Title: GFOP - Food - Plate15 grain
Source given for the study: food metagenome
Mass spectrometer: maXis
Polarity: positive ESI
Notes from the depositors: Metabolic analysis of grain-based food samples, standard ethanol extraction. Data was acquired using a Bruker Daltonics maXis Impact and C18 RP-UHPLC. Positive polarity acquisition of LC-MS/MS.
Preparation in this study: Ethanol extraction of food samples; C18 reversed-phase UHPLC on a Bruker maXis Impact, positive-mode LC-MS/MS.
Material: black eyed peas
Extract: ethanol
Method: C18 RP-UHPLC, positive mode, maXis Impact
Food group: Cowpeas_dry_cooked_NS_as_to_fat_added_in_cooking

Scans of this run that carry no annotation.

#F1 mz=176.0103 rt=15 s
70.066 999
130.100 237
130.120 163
116.071 145
158.091 53

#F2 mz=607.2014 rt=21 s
265.085 999
119.016 395
136.042 382
266.087 121
130.049 85
248.058 84
202.053 70
267.082 48
137.045 26
120.019 22

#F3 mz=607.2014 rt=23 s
265.085 999
119.016 404
136.042 358
266.088 115
130.049 83
248.058 79
202.053 69
267.083 52
120.019 22
137.044 21

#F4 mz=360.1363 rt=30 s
117.037 999
127.038 390
163.042 288
85.030 284
135.047 280
145.048 261
181.052 134
101.022 84
219.011 82
119.029 69

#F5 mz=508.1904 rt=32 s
166.086 999
120.080 924
167.089 123
121.084 96
149.061 63
131.048 46
103.055 32

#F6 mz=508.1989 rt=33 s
120.081 999
166.086 961
167.090 116
149.059 94
121.083 83
145.050 57
163.060 49
131.045 33
85.028 22

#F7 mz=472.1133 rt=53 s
139.038 999
291.086 494
123.043 205
165.055 162
207.065 126
147.045 76
292.089 68
140.042 58
163.038 38
166.058 38

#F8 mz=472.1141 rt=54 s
139.038 999
291.085 555
123.044 280
165.054 153
147.045 98
207.064 94
292.089 87
140.040 82
169.050 61
151.037 42

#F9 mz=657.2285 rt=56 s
188.071 999
205.097 392
189.074 111
146.059 70
206.100 51
291.086 37
159.093 33
139.037 21
249.062 21

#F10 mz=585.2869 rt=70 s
261.144 999
132.101 352
244.118 129
262.147 111
198.113 95
86.097 57
130.049 55
133.105 30
245.117 26
369.114 21

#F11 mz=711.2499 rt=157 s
711.249 999
365.083 56
667.263 54

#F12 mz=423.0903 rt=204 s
191.070 999
233.025 346
163.077 164
192.071 115
148.054 45
365.174 43
234.037 41

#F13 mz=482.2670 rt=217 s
319.043 999
482.263 755
320.047 174
301.060 76
191.069 51
321.053 49
120.080 45
153.020 34

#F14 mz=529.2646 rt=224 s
526.292 999
313.181 612
257.191 507
285.186 507
267.176 361
527.295 345
331.190 328
287.165 296
349.202 273
269.153 257

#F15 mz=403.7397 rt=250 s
89.059 999
133.087 898
102.069 269
177.111 250
221.140 229
144.073 224

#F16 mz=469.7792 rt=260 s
133.085 999
89.061 415
102.067 348
177.112 282
184.069 253
173.129 238
187.151 228
80.056 185
175.152 185
119.086 184

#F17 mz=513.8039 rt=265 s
133.086 999
177.114 724
89.060 683
144.075 546
191.068 203

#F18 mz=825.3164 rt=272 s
825.316 999
509.149 379
510.152 89
177.056 78
145.053 67
300.170 33
527.163 31
303.133 28
407.109 23
272.174 21

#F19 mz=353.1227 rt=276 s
191.070 999
163.077 236
192.074 146
160.050 50
148.052 39

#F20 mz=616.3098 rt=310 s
540.006 999
145.049 831
477.992 405
141.019 363
558.015 302
423.363 277
455.994 260
475.993 249
85.029 242
217.195 211

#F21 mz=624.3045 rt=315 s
622.029 999
540.006 103
477.990 39
558.016 38
475.994 22
393.970 22

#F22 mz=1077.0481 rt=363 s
423.362 999
424.365 435
405.352 301
145.049 267
425.367 139
567.404 135
406.358 125
599.397 119
141.017 115
217.195 109

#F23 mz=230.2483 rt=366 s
230.248 999
212.237 260
213.226 44

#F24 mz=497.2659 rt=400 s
337.274 999
457.233 419
120.965 289
164.008 268
338.276 136
473.200 127
359.254 113
458.238 101
195.002 93
109.102 72

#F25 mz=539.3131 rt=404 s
146.981 999
337.274 866
483.248 763
484.251 159
338.279 135
86.096 134
104.108 65
359.254 63
240.100 59
164.994 58

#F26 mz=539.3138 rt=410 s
483.249 999
104.107 302
537.303 223
146.982 169
484.251 155
337.270 138
184.073 45
473.198 44
502.334 30
164.992 29

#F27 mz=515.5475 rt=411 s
184.073 999
258.278 271
261.220 167
104.107 166
125.000 70
502.332 59
259.281 51
262.223 47
258.108 42
86.096 35

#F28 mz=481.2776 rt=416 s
313.274 999
437.285 189
481.279 173
308.294 82
395.275 70
257.249 70
239.236 65
314.272 53
438.294 53
184.071 51

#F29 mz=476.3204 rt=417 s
433.233 999
313.272 300
434.236 263
195.004 93
415.229 91
314.277 80
120.967 53
353.269 38
176.992 31
337.274 28

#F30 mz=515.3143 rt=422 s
459.248 999
104.108 366
313.274 257
146.982 217
460.251 160
184.073 65
478.330 45
314.279 38
86.095 29
479.336 25
